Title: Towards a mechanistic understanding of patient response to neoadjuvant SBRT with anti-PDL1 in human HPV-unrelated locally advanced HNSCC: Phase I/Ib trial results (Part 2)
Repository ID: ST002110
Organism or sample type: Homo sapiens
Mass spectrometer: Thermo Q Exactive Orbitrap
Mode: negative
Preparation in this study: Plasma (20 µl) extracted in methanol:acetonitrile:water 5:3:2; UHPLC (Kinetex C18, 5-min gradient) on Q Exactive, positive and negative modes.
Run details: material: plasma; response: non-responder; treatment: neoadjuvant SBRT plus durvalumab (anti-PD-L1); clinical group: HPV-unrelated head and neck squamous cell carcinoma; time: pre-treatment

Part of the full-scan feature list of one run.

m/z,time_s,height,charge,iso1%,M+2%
257.819,108,3.0e4,-,-,-
99.924,108,2.6e4,-,-,-
255.822,108,2.5e4,-,-,-
329.109,108,2.4e4,-,-,-
193.086,108,1.8e4,-,-,-
433.280,108,1.7e4,-,-,-
236.979,108,1.7e4,-,-,-
519.317,108,1.7e4,-,-,-
302.073,108,1.5e4,-,-,-
180.972,108,1.3e4,-,-,-
391.176,108,1.3e4,-,-,-
205.087,108,1.1e4,-,-,-
485.106,109,5.5e4,-,-,-
168.102,109,2.4e4,-,-,-
528.148,109,1.7e5,1,22,-
363.942,109,5.3e4,-,-,-
144.922,109,4.7e4,-,-,-
437.161,109,4.2e4,-,-,-
365.939,109,3.5e4,-,-,-
427.216,109,3.4e4,-,-,-
359.171,109,3.3e4,-,-,-
165.091,109,1.7e4,-,-,-
171.830,109,9.7e3,-,-,-
277.051,110,1.8e5,-,-,-
227.129,110,1.8e5,1,17,-
481.172,110,1.1e5,-,-,-
309.074,110,1.0e5,-,-,-
167.086,110,9.6e4,-,-,-
517.244,110,9.3e4,-,-,-
143.107,110,5.3e4,-,-,-
237.113,110,4.0e4,-,-,-
100.932,110,3.1e4,-,-,-
295.155,110,2.0e4,-,-,-
402.917,110,1.6e4,-,-,-
425.202,110,1.3e4,-,-,-
266.163,110,1.2e4,-,-,-
279.048,110,1.1e4,-,-,-
347.162,110,9.7e3,-,-,-
244.908,110,1.3e5,-,-,-
246.905,110,1.2e5,-,-,-
448.307,110,8.0e4,-,-,-
199.133,110,7.4e4,-,-,-
481.281,110,3.2e4,-,-,-
503.323,110,1.5e4,-,-,-
339.018,111,1.3e5,-,-,-
253.108,111,5.3e4,-,-,-
290.197,111,1.6e5,-,-,-
187.133,111,1.4e5,-,-,-
188.071,111,1.4e5,-,-,-
149.060,111,7.5e4,-,-,-
195.102,111,5.2e4,-,-,-
153.867,111,5.2e4,-,-,-
272.187,111,5.0e4,-,-,-
135.044,111,4.7e4,-,-,-
155.865,111,2.9e4,-,-,-
885.550,111,1.9e4,-,-,-
287.186,111,1.9e4,-,-,-
132.867,111,1.8e4,-,-,-
169.833,111,1.8e4,-,-,-
359.066,111,1.7e4,-,-,-
341.197,111,1.0e4,-,-,-
569.365,112,1.6e5,-,-,-
283.104,112,1.4e5,-,-,-
237.098,112,8.7e4,-,-,-
554.346,112,8.2e4,1,34,-
397.223,112,7.9e4,-,-,-
564.330,112,6.6e4,1,29,-
530.302,112,5.7e4,1,26,35
251.129,112,5.6e4,-,-,-
115.919,112,5.1e4,-,-,-
455.247,112,4.4e4,-,-,-
213.149,112,4.1e4,-,-,-
295.086,112,3.5e4,-,-,-
201.801,112,2.9e4,-,-,-
608.318,112,2.7e4,-,-,-
110.043,112,2.5e4,-,-,-
171.946,112,2.5e4,-,-,-
403.252,112,2.4e4,-,-,-
123.901,112,2.2e4,-,-,-
378.241,112,2.1e4,-,-,-
347.046,112,2.1e4,-,-,-
205.107,112,2.0e4,-,-,-
209.081,112,1.9e4,-,-,-
160.934,112,1.9e4,-,-,-
288.182,112,1.9e4,-,-,-
127.112,112,1.8e4,-,-,-
251.113,112,1.6e4,-,-,-
196.842,112,1.5e4,-,-,-
301.202,112,1.4e4,-,-,-
158.911,112,1.4e4,-,-,-
160.910,112,1.3e4,-,-,-
421.262,112,1.2e4,-,-,-
92.032,112,1.2e4,-,-,-
143.045,112,1.1e4,-,-,-
96.044,112,1.1e4,-,-,-
253.093,112,1.0e4,-,-,-
198.839,112,1.0e4,-,-,-
137.071,112,1.0e4,-,-,-
256.236,112,1.0e4,-,-,-
114.935,112,9.7e3,-,-,-
193.910,112,9.3e3,-,-,-
165.040,112,5.9e4,-,-,-
182.988,112,2.9e4,-,-,-
208.104,112,2.1e4,-,-,-
222.120,112,1.4e4,-,-,-
155.045,112,1.3e4,-,-,-
111.055,112,1.2e4,-,-,-
209.118,112,1.2e4,-,-,-
144.044,113,9.5e4,-,-,-
211.133,113,2.2e4,-,-,-
301.166,113,1.6e4,-,-,-
775.598,113,1.3e4,-,-,-
253.144,113,4.2e4,-,-,-
558.333,113,3.9e4,1,32,35
570.368,113,3.9e4,-,-,-
161.099,113,3.6e4,-,-,-
169.122,113,2.9e4,-,-,-
389.273,113,2.2e4,-,-,-
583.381,113,1.9e4,-,-,-
297.171,113,1.9e4,-,-,-
223.028,113,1.7e4,-,-,-
636.350,113,1.7e4,-,-,-
225.149,113,1.6e4,-,-,-
591.350,113,1.6e4,-,-,-
297.120,113,1.6e4,-,-,-
349.203,113,1.4e4,-,-,-
273.075,113,1.3e4,-,-,-
844.606,113,1.2e4,-,-,-
281.248,113,1.0e4,-,-,-
192.066,113,1.5e5,-,-,-
310.164,113,6.3e4,-,-,-
278.153,113,6.0e4,-,-,-
254.176,113,3.4e4,-,-,-
463.307,113,1.0e4,-,-,-
805.874,113,9.3e3,-,-,-
139.061,113,9.0e3,-,-,-
449.254,114,1.1e5,1,31,-
507.223,114,7.3e4,-,-,-
163.075,114,3.4e4,-,-,-
407.208,114,1.6e5,1,25,-
534.984,114,1.2e5,-,-,-
325.166,114,2.6e4,-,-,-
566.346,115,1.5e5,1,31,-
240.160,115,1.5e5,1,13,-
138.018,115,9.3e4,-,-,-
201.149,115,7.0e4,-,-,-
315.181,115,4.0e4,-,-,-
580.362,115,2.1e4,-,-,-
263.129,115,2.0e4,-,-,-
309.280,115,8.1e3,-,-,-
150.001,116,5.7e4,-,-,-
556.325,116,4.1e4,-,-,-
283.264,116,2.8e4,-,-,-
299.186,116,2.1e4,-,-,-
221.103,116,1.1e4,-,-,-
267.160,116,7.8e3,-,-,-
595.289,116,1.1e5,-,-,-
171.138,116,3.9e4,-,-,-
305.197,116,2.6e4,-,-,-
135.944,116,1.5e4,-,-,-
213.078,116,9.5e3,-,-,-
842.590,116,8.8e3,-,-,-
351.203,117,1.8e5,1,20,-
389.309,117,1.3e5,-,-,-
826.561,117,9.9e4,1,47,-
747.566,117,9.5e4,1,52,15
830.592,117,8.7e4,1,44,-
804.575,117,8.1e4,1,44,14
582.378,117,6.9e4,-,-,-
828.576,117,6.2e4,1,54,-
365.164,117,5.2e4,1,24,-
429.180,117,3.9e4,-,-,-
816.576,117,3.8e4,1,38,25
411.170,117,3.6e4,1,21,-
854.592,117,3.4e4,1,49,-
275.169,117,2.9e4,-,-,-
357.123,117,2.4e4,-,-,-
467.286,117,2.4e4,-,-,-
365.218,117,2.4e4,-,-,-
792.532,117,1.9e4,-,-,-
761.582,117,1.8e4,-,-,-
241.181,117,1.6e4,-,-,-
811.533,117,1.6e4,-,-,-
857.675,117,1.5e4,-,-,-
855.659,117,1.5e4,-,-,-
762.586,117,1.5e4,-,-,-
852.576,117,1.3e4,-,-,-
407.265,117,1.2e4,-,-,-
840.576,117,1.2e4,-,-,-
481.246,117,1.2e4,-,-,-
219.088,117,1.1e4,-,-,-
468.238,117,1.0e4,-,-,-
773.582,117,1.0e4,-,-,-
776.454,117,9.7e3,-,-,-
820.563,117,9.6e3,-,-,-
391.288,117,9.4e3,-,-,-
829.643,117,9.1e3,-,-,-
737.537,117,7.7e3,-,-,-
271.191,117,7.4e3,-,-,-
259.191,117,7.1e3,-,-,-
